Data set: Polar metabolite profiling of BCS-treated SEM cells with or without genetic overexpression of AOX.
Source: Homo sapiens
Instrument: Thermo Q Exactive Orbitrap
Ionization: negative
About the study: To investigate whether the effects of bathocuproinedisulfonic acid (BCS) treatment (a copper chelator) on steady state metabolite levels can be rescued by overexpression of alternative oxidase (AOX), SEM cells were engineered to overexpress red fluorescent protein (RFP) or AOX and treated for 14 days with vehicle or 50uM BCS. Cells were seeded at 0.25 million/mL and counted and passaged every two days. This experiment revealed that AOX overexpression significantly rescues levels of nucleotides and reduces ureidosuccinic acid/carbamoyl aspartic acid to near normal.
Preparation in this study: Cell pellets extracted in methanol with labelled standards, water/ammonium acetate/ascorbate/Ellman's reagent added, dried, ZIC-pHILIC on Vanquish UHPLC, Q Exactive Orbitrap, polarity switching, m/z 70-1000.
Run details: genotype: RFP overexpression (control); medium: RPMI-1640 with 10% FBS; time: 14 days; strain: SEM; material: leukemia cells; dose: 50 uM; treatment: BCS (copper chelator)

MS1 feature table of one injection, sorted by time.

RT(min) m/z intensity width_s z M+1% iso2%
0.41 166.054 4.9e5 25 - - -
0.85 194.906 5.6e5 73 - - -
0.85 272.883 1.8e5 47 - - -
0.92 166.054 5.0e5 24 - - -
0.99 116.928 3.1e5 76 - - -
1.10 195.906 7.2e4 79 - - -
1.25 166.054 5.0e5 17 - - -
1.54 166.054 5.0e5 23 - - -
1.69 865.509 2.6e5 8 - - -
1.69 867.523 1.6e5 6 - - -
1.69 819.523 1.5e5 6 - - -
1.69 869.537 1.1e5 8 - - -
1.69 328.148 6.3e4 5 - - -
1.72 747.521 5.5e5 7 - - -
1.72 775.556 2.9e5 6 1 58 -
1.72 866.513 1.5e5 6 - - -
1.72 773.539 1.3e5 6 - - -
1.72 647.250 1.2e5 6 1 29 -
1.72 745.506 9.0e4 6 - - -
1.72 619.219 7.3e4 5 - - -
1.74 534.302 3.5e5 6 - - -
1.74 465.305 2.6e5 6 1 36 -
1.74 484.305 1.2e6 6 1 26 -
1.74 883.540 1.0e6 7 - - -
1.74 810.533 8.2e5 7 1 62 -
1.74 836.551 8.2e5 6 1 35 -
1.74 786.534 7.5e5 7 - - -
1.74 834.533 6.3e5 7 1 65 -
1.74 838.567 5.9e5 9 1 53 -
1.74 98.398 3.5e5 7 - - -
1.74 670.298 8.2e4 3 - - -
1.74 404.761 7.4e4 3 - - -
1.74 367.232 6.5e4 3 - - -
1.76 626.273 6.0e5 6 1 35 -
1.76 393.769 3.3e5 5 2 56 -
1.76 438.991 1.1e5 4 - - -
1.77 312.291 1.1e6 7 - - -
1.77 790.554 6.5e5 7 - - -
1.77 434.309 6.3e5 6 1 20 -
1.77 760.519 5.6e5 7 1 57 -
1.77 884.544 4.7e5 9 - - -
1.77 282.280 4.1e5 5 - - -
1.77 863.571 3.3e5 7 1 58 -
1.77 787.538 3.1e5 7 - - -
1.77 774.535 2.6e5 6 - - -
1.77 314.168 2.4e5 9 - - -
1.77 456.274 2.2e5 7 - - -
1.77 857.525 2.1e5 6 - - -
1.77 87.619 1.8e5 6 - - -
1.77 98.509 1.7e5 6 - - -
1.77 162.982 1.3e5 6 - - -
1.77 516.288 1.1e5 3 - - -
1.77 230.986 9.0e4 3 - - -
1.77 303.233 8.9e4 3 - - -
1.79 328.286 4.6e5 8 1 34 -
1.79 749.194 8.2e5 7 - - -
1.79 742.542 6.8e5 19 1 54 -
1.79 748.532 6.1e5 12 1 57 -
1.79 265.148 5.1e5 8 - - -
1.79 765.531 4.0e5 10 - - -
1.79 298.942 3.7e5 4 - - -
1.79 738.510 3.5e5 10 - - -
1.79 313.294 3.2e5 6 - - -
1.79 745.561 2.2e5 6 - - -
1.79 268.983 1.7e5 4 - - -
1.79 337.185 1.5e5 4 - - -
1.81 281.249 8.6e5 12 - - -
1.81 299.148 8.3e5 8 - - -
1.81 269.248 3.4e5 10 - - -
1.82 722.516 1.0e6 9 - - -
1.82 721.160 1.0e6 7 1 51 -
1.82 764.528 1.0e6 9 - - -
1.82 309.153 7.8e5 7 - - -
1.82 183.011 6.6e5 10 - - -
1.82 313.175 6.6e5 9 - - -
1.82 420.033 6.3e5 10 - - -
1.82 751.553 5.3e5 12 - - -
1.82 295.137 4.4e5 7 - - -
1.82 323.169 3.7e5 7 - - -
1.82 506.978 3.3e5 3 - - -
1.82 341.179 3.3e5 6 - - -
1.82 135.986 3.1e5 10 - - -
1.82 261.995 2.3e5 9 - - -
1.83 336.020 7.9e5 9 - - -
1.83 290.990 4.5e5 10 - - -
1.84 750.550 1.1e6 16 - - -
1.84 391.024 1.1e6 10 - - -
1.84 447.135 1.1e6 9 - - -
1.84 275.979 1.1e6 10 - - -
1.84 870.592 9.1e5 10 - - -
1.84 744.557 6.0e5 35 - - -
1.84 318.998 5.6e5 9 - - -
1.84 410.978 4.9e5 10 - - -
1.84 723.520 4.9e5 9 - - -
1.84 241.217 4.6e5 10 - - -
1.84 108.003 4.0e5 10 - - -
1.84 150.014 3.5e5 9 - - -
1.84 106.995 3.0e5 12 - - -
1.84 94.113 3.0e5 7 - - -
1.84 325.148 3.0e5 6 - - -
1.84 277.990 3.0e5 10 - - -
1.84 327.163 2.9e5 6 - - -
1.84 277.145 2.8e5 11 - - -
1.84 878.977 2.4e5 9 - - -
1.86 227.202 1.0e6 12 - - -
1.86 336.014 9.9e5 9 - - -
1.86 365.990 8.0e5 10 - - -
1.86 336.328 7.5e5 9 - - -
1.86 305.019 6.3e5 8 - - -
1.86 257.990 5.5e5 9 - - -
1.86 316.011 2.7e5 10 - - -
1.86 289.980 2.3e5 5 - - -
1.86 94.114 9.7e5 9 - - -
1.86 151.981 8.5e5 12 - - -
1.86 818.559 7.3e5 15 - - -
1.86 259.984 7.2e5 10 - - -
1.86 842.562 7.0e5 15 - - -
1.86 168.966 6.5e5 9 - - -
1.86 105.751 6.4e5 10 - - -
1.86 366.982 5.9e5 10 - - -
1.86 185.969 5.9e5 13 - - -
1.86 851.005 5.7e5 9 - - -
1.86 869.581 5.7e5 13 - - -
1.86 871.595 5.1e5 15 - - -
1.86 353.975 4.7e5 7 - - -
1.86 154.984 4.7e5 10 - - -
1.86 123.999 4.3e5 12 - - -
1.86 815.032 4.2e5 7 - - -
1.86 151.040 4.0e5 60 - - -
1.86 716.527 3.8e5 13 - - -
1.86 225.010 3.6e5 9 - - -
1.86 844.576 3.6e5 12 - - -
1.86 349.030 3.4e5 7 - - -
1.86 289.024 2.8e5 10 - - -
1.86 210.040 2.6e5 12 - - -
1.86 416.946 2.5e5 7 - - -
1.88 456.965 9.7e5 6 - - -
1.88 455.971 8.6e5 10 - - -
1.88 350.015 7.3e5 10 - - -
1.88 378.942 5.4e5 10 - - -
1.88 228.023 4.7e5 9 - - -
1.88 363.978 3.3e5 9 - - -
1.89 792.544 1.2e6 12 - - -
1.89 846.593 1.2e6 16 - - -
1.89 244.008 1.0e6 9 - - -
1.89 821.579 1.0e6 16 - - -
1.89 393.022 8.4e5 9 - - -
1.89 294.179 8.1e5 9 - - -
1.89 868.577 8.0e5 13 - - -
1.89 798.253 7.5e5 9 - - -
1.89 94.753 7.2e5 10 - - -
1.89 382.999 7.0e5 8 - - -
1.89 383.008 5.3e5 11 - - -
1.89 426.986 4.0e5 6 - - -
1.89 794.557 3.7e5 13 - - -
1.89 179.017 2.8e5 12 - - -
1.89 269.212 2.5e5 4 - - -
1.89 244.017 2.5e5 9 - - -
1.89 334.001 2.3e5 6 - - -
1.89 288.015 1.9e5 9 - - -
1.91 239.129 3.0e5 10 - - -
1.91 212.002 8.9e5 10 - - -
1.91 847.596 7.9e5 13 - - -
1.91 239.060 7.3e5 9 - - -
1.91 352.981 5.2e5 13 - - -
1.91 822.584 4.9e5 15 - - -
1.91 378.804 4.8e5 4 - - -
1.91 223.028 4.7e5 13 - - -
1.91 332.974 4.2e5 10 - - -
1.91 422.757 4.1e5 4 - - -
1.91 337.012 4.1e5 10 - - -
1.91 439.112 3.6e5 6 - - -
1.91 832.988 3.5e5 4 - - -
1.91 205.160 3.5e5 12 - - -
1.91 843.566 3.0e5 18 - - -
1.91 249.150 2.9e5 11 - - -
1.91 229.986 2.6e5 8 - - -
1.91 154.004 2.5e5 7 - - -
1.91 395.165 2.4e5 8 - - -
1.91 235.170 2.3e5 4 - - -
1.91 223.134 2.3e5 7 - - -
1.91 394.026 2.3e5 7 - - -
1.91 845.580 2.1e5 6 - - -
1.91 528.273 1.9e5 5 - - -
1.91 170.995 1.5e5 7 - - -
1.91 307.155 1.1e5 7 - - -
1.93 394.965 8.9e5 3 - - -
1.93 503.973 3.5e5 11 - - -
1.93 257.981 2.4e5 8 - - -
1.94 199.170 1.3e6 10 - - -
1.94 349.978 9.2e5 10 - - -
1.94 269.139 7.9e5 7 1 13 -
1.94 193.008 4.8e5 15 - - -
1.94 793.548 4.6e5 13 - - -
1.94 213.186 3.5e5 10 - - -
1.94 506.978 2.6e5 7 - - -
1.94 153.992 2.3e5 9 - - -
1.94 469.365 2.1e5 5 - - -
1.94 236.484 2.1e5 6 - - -
1.94 275.007 1.4e5 4 - - -
1.94 448.136 8.7e4 3 - - -
1.96 456.972 1.2e6 11 1 23 40
1.96 354.102 2.1e5 5 - - -
1.96 646.989 1.2e5 4 - - -
1.96 255.160 1.0e5 8 - - -
1.96 241.181 9.3e4 9 - - -
1.96 185.155 5.5e5 12 - - -
1.96 848.607 4.7e5 34 - - -
1.96 551.957 4.0e5 9 - - -
1.96 402.021 3.8e5 8 - - -
1.96 251.483 3.8e5 11 - - -
1.96 216.124 3.5e5 7 - - -
1.96 616.473 2.2e5 11 - - -
1.96 227.165 2.0e5 6 - - -
1.96 273.478 1.5e5 4 - - -
1.96 473.074 1.3e5 6 - - -
1.96 386.074 1.2e5 3 - - -
1.96 283.192 1.1e5 4 - - -
1.96 240.059 1.0e5 3 - - -
1.96 504.976 9.4e4 4 - - -
1.96 228.205 8.9e4 3 - - -
1.96 579.937 8.2e4 8 - - -
1.96 243.160 8.2e4 6 - - -
1.96 323.000 6.5e4 4 - - -
1.98 639.901 4.4e5 9 1 24 -
1.98 499.100 2.2e5 9 - - -
1.98 243.196 1.1e5 7 - - -
1.99 258.007 3.7e5 7 - - -
1.99 860.617 3.6e5 10 - - -
1.99 211.134 1.9e5 10 - - -
1.99 209.155 1.9e5 6 - - -
1.99 187.134 1.3e5 13 - - -
1.99 515.991 1.3e5 7 - - -
1.99 186.158 1.1e5 6 - - -
1.99 617.477 1.1e5 9 - - -
1.99 823.590 8.1e4 18 - - -
1.99 247.170 6.8e4 4 - - -
2.00 477.080 1.0e5 9 - - -
2.00 229.144 1.0e5 6 - - -
2.00 291.160 6.9e4 24 - - -
2.01 764.569 5.4e5 16 - - -
2.01 376.973 3.4e5 7 - - -
2.01 745.561 3.3e5 27 - - -
2.01 213.150 2.8e5 12 - - -
2.01 770.060 1.3e5 7 - - -
2.01 270.171 1.2e5 6 - - -
2.01 699.501 9.0e4 12 - - -
2.01 735.532 8.5e4 7 - - -
2.01 500.278 8.4e4 8 - - -
2.01 227.185 8.2e4 9 - - -
2.01 288.994 7.4e4 7 - - -
2.01 442.920 7.4e4 7 - - -
2.01 386.934 7.2e4 6 - - -
2.01 215.129 6.9e4 18 - - -
2.01 275.165 6.6e4 4 - - -
2.01 240.033 6.3e4 4 - - -
2.01 257.212 5.9e4 3 - - -
2.01 300.182 5.8e4 4 - - -
2.03 253.144 2.5e5 7 - - -
2.03 325.166 6.7e4 13 - - -
2.03 226.181 6.0e5 9 - - -
2.03 138.002 5.3e5 9 - - -
2.03 332.984 3.6e5 7 - - -
2.03 262.064 3.0e5 7 - - -
2.03 575.995 2.7e5 9 1 24 -
2.03 123.015 1.9e5 10 - - -
2.03 124.023 1.4e5 7 - - -
2.03 140.018 1.4e5 7 - - -
2.03 306.994 1.3e5 6 - - -
2.03 240.160 1.1e5 7 - - -
2.03 752.559 1.0e5 15 - - -
2.03 251.165 1.0e5 10 - - -
2.03 585.362 9.3e4 8 - - -
2.03 355.966 9.2e4 8 - - -
2.03 778.583 8.8e4 13 - - -
2.03 480.309 8.5e4 9 - - -
2.03 227.038 8.3e4 6 - - -
2.03 287.223 8.2e4 9 - - -
2.03 179.995 8.1e4 10 - - -
2.03 806.596 7.2e4 10 - - -
2.03 365.139 6.0e4 6 - - -
2.05 356.959 2.7e5 9 1 18 -
2.05 591.944 2.5e5 9 1 27 19
2.05 485.085 1.1e5 8 1 30 -
2.05 264.061 9.1e4 9 - - -
2.05 437.267 6.6e4 9 - - -
2.06 212.012 1.0e6 9 - - -
2.06 270.207 8.9e5 7 1 17 -
2.06 354.962 8.2e5 9 - - -
2.06 498.289 6.0e5 9 1 28 -
2.06 194.045 3.4e5 7 - - -
2.06 214.009 3.3e5 7 - - -
2.06 584.358 3.3e5 9 - - -
2.06 482.254 2.5e5 15 1 26 -
2.06 199.134 2.0e5 15 - - -
2.06 153.092 1.1e5 24 - - -
2.06 163.113 1.1e5 27 - - -
2.06 256.155 9.1e4 6 - - -
2.06 112.988 7.9e4 15 - - -
2.06 126.011 7.5e4 6 - - -
2.08 221.082 2.9e5 6 - - -
2.08 449.048 1.2e5 9 1 21 -
2.08 582.342 8.8e4 10 1 33 -
2.08 166.040 5.6e5 9 - - -
2.08 149.010 4.9e5 9 - - -
2.08 201.113 4.1e5 10 - - -
2.08 177.092 2.4e5 12 - - -
2.08 279.044 2.2e5 6 - - -
2.08 147.030 2.1e5 97 - - -
2.08 215.165 1.5e5 10 - - -
2.08 301.011 1.4e5 8 - - -
2.08 362.958 1.4e5 8 1 13 -
2.08 482.756 1.4e5 13 - - -
2.08 74.007 1.2e5 6 - - -
2.08 303.948 1.1e5 7 - - -
2.08 213.015 1.0e5 6 - - -
2.08 211.098 1.0e5 24 - - -
2.08 323.035 9.9e4 4 - - -
2.08 149.097 9.7e4 12 - - -
2.08 125.097 9.2e4 13 - - -
2.08 169.123 9.0e4 30 - - -
2.08 316.040 7.8e4 10 - - -
2.08 242.052 7.1e4 9 - - -
2.10 556.327 2.2e5 10 1 32 -
2.10 318.968 1.9e5 9 1 15 -
2.10 272.186 6.9e4 9 - - -
2.11 344.027 3.8e5 6 - - -
2.11 256.192 3.4e5 7 1 12 -
2.11 471.069 1.7e5 9 1 36 -
2.11 229.959 1.1e5 15 - - -
2.11 249.170 1.1e5 9 - - -
2.11 463.064 1.1e5 9 1 19 -
2.11 241.108 1.0e5 9 - - -
2.11 227.129 9.7e4 15 - - -
2.11 282.021 7.9e4 7 - - -
2.11 236.105 7.6e4 16 - - -
2.11 409.236 6.9e4 9 - - -
2.11 389.126 6.8e4 9 - - -
2.11 446.898 6.6e4 9 - - -
2.11 395.970 6.5e4 4 - - -
2.11 117.056 6.2e4 13 - - -
2.11 172.958 5.9e4 9 - - -
2.11 238.109 5.9e4 6 - - -
2.13 263.023 8.2e4 6 - - -
2.13 214.181 2.4e5 7 - - -
2.13 170.985 1.3e5 7 - - -
2.13 155.071 1.3e5 34 - - -
2.13 168.984 1.1e5 7 - - -
2.13 93.019 9.6e4 13 - - -
2.13 873.676 7.4e4 18 - - -
2.13 345.031 6.8e4 6 - - -
2.15 378.023 3.8e5 7 - - -
2.15 254.022 8.4e4 7 - - -
2.15 334.033 8.0e4 6 - - -
2.16 197.996 6.2e5 9 - - -
2.16 272.062 4.6e5 7 1 17 9
2.16 214.018 2.7e5 7 - - -
2.16 141.092 1.8e5 21 - - -
2.16 151.010 1.5e5 9 - - -
2.16 272.050 1.3e5 8 - - -
2.16 268.028 1.3e5 6 - - -
2.16 149.036 1.1e5 7 - - -
2.16 307.112 1.1e5 7 1 13 -
2.16 465.018 1.1e5 7 1 23 -
2.16 254.052 1.1e5 7 - - -
2.16 284.049 9.8e4 7 - - -
2.16 123.902 6.0e4 7 - - -
2.16 111.020 5.9e4 7 - - -
2.18 224.039 3.2e5 6 - - -
2.18 285.218 1.7e5 8 1 17 -
2.18 517.988 1.1e5 9 - - -
2.18 349.992 1.1e5 7 - - -
2.18 225.008 7.2e4 7 - - -
2.18 465.145 6.3e4 9 - - -
2.18 489.025 6.0e4 6 - - -
2.18 393.981 8.0e5 7 1 19 7
2.18 185.118 2.5e5 22 - - -
2.18 136.040 2.5e5 10 - - -
2.18 264.160 2.5e5 15 - - -
2.18 199.993 1.8e5 9 - - -
2.18 184.035 1.7e5 9 - - -
2.18 243.174 1.6e5 6 - - -
2.18 213.023 1.4e5 7 - - -
2.18 321.001 1.3e5 8 - - -
2.18 154.006 1.2e5 6 - - -
2.18 103.040 1.0e5 10 - - -
2.18 289.932 9.6e4 8 - - -
2.18 182.010 8.5e4 15 - - -
2.18 186.014 7.5e4 6 - - -
2.18 151.051 6.5e4 6 - - -
2.18 227.092 6.1e4 16 - - -
2.18 183.041 6.0e4 6 - - -
2.18 438.991 6.0e4 13 - - -
2.20 521.993 5.9e4 10 - - -
2.21 182.038 5.1e5 9 - - -
2.21 448.307 4.8e5 8 1 30 6
2.21 366.063 2.8e5 9 - - -
2.21 297.895 1.5e5 8 - - -
2.21 268.073 1.3e5 7 - - -
2.21 155.108 1.3e5 25 - - -
